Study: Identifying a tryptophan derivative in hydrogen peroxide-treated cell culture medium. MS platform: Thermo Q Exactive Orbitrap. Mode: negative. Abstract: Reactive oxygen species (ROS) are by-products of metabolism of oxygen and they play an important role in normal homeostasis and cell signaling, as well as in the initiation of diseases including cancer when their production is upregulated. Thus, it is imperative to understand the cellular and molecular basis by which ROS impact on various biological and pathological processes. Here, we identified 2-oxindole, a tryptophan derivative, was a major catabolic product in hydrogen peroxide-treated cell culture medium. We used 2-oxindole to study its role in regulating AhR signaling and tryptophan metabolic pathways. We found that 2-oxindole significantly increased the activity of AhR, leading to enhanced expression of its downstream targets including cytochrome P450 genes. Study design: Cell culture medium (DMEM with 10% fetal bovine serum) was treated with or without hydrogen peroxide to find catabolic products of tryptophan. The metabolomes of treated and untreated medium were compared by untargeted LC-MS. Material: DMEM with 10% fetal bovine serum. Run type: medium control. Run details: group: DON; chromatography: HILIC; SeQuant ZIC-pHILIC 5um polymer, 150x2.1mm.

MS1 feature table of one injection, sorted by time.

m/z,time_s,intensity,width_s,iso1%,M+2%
250.9476,788,1.6e4,144,-,-
242.0516,789,1.3e5,12,6,-
235.0134,789,8.7e4,16,-,-
94.9965,789,6.6e4,10,-,-
239.0227,789,6.2e4,16,-,-
241.0178,789,4.6e4,14,-,-
257.0334,789,2.9e4,16,-,-
285.0206,789,2.9e4,14,-,-
317.0003,789,2.8e4,16,-,-
361.0076,789,2.6e4,14,-,-
328.9253,789,1.9e4,118,-,-
198.0038,789,1.8e4,14,-,-
275.0064,789,1.7e4,12,-,-
189.0511,790,2.3e4,15,-,-
168.8354,792,1.1e5,8,-,-
172.8295,792,8.0e4,8,-,-
108.0386,792,2.0e4,25,-,-
106.0201,792,1.9e4,20,-,-
136.8621,792,1.8e4,8,-,-
161.0824,792,1.8e4,18,-,-
173.0824,792,1.8e4,13,-,-
152.9854,793,1.4e5,13,-,-
144.0558,796,1.8e4,34,-,-
172.9983,799,2.1e4,24,-,-
181.0135,800,1.6e5,14,9,-
97.0396,802,2.3e4,54,-,-
145.0511,803,1.3e5,18,-,-
180.9574,803,8.1e4,116,-,-
91.0290,803,7.8e4,25,-,-
110.0349,803,5.2e4,24,-,-
186.0779,803,5.0e4,20,-,-
150.0664,803,4.9e4,21,-,-
123.0554,803,4.6e4,55,-,-
124.0506,803,4.3e4,58,-,-
147.0667,803,3.6e4,21,-,-
138.0663,803,2.9e4,24,-,-
121.0397,803,2.6e4,23,-,-
172.0622,803,2.5e4,13,-,-
202.0729,803,2.3e4,24,-,-
95.0240,803,2.3e4,25,-,-
188.9538,803,2.3e4,116,-,-
146.0714,803,1.7e4,21,-,-
132.0557,804,1.6e5,23,6,-
163.0617,804,1.1e5,20,-,-
131.0353,804,1.0e5,20,-,-
148.0507,804,7.9e4,20,-,-
122.0349,804,7.3e4,21,-,-
136.0507,804,6.9e4,21,-,-
121.0509,804,6.6e4,22,-,-
120.0557,804,6.1e4,23,-,-
133.0510,804,6.0e4,21,-,-
130.0400,804,4.6e4,20,-,-
134.0350,804,4.6e4,21,-,-
159.0668,804,4.5e4,8,-,-
105.0448,804,4.4e4,24,-,-
157.0513,804,4.2e4,20,-,-
108.0193,804,4.0e4,20,-,-
171.0670,804,3.9e4,20,-,-
175.0619,804,3.9e4,11,-,-
118.0400,804,3.7e4,21,-,-
149.0460,804,3.7e4,22,-,-
90.0087,804,3.2e4,11,-,-
177.0775,804,3.1e4,25,-,-
189.0776,804,2.8e4,27,-,-
162.0665,804,2.8e4,21,-,-
190.0728,804,2.5e4,20,-,-
198.0780,804,2.3e4,8,-,-
216.0887,804,2.2e4,25,-,-
160.0508,804,2.0e4,8,-,-
116.0244,804,1.7e4,27,-,-
173.0826,804,1.7e4,6,-,-
187.0621,804,1.7e4,14,-,-
335.1576,806,3.1e4,16,-,-
307.1513,807,8.2e4,14,-,-
159.0669,809,3.2e4,7,-,-
259.0225,809,3.2e4,15,-,-
213.9846,809,2.7e4,12,-,-
171.0670,809,1.9e4,10,-,-
172.9990,809,1.9e4,33,-,-
440.1329,810,9.6e4,14,19,-
91.0390,810,5.5e4,11,-,-
430.0850,810,2.4e4,17,-,-
91.0056,810,1.7e4,8,-,-
425.0813,811,8.9e4,15,-,-
426.0780,811,5.8e4,15,-,-
219.5622,811,4.2e4,14,24,-
429.0882,811,2.7e4,15,-,-
136.8622,811,1.9e4,15,-,-
241.0117,813,2.5e4,10,-,-
93.0179,814,4.4e4,11,-,-
94.9959,816,5.7e4,14,-,-
94.9623,816,4.5e4,11,-,-
140.9772,817,2.1e4,118,-,-
203.9759,818,1.4e5,12,-,-
94.9628,818,6.2e4,53,-,-
201.9646,818,3.3e4,14,-,-
172.9163,818,2.9e4,39,-,-
132.9834,818,1.7e4,116,-,-
184.9673,820,5.4e4,119,-,-
152.9854,822,1.7e4,12,-,-
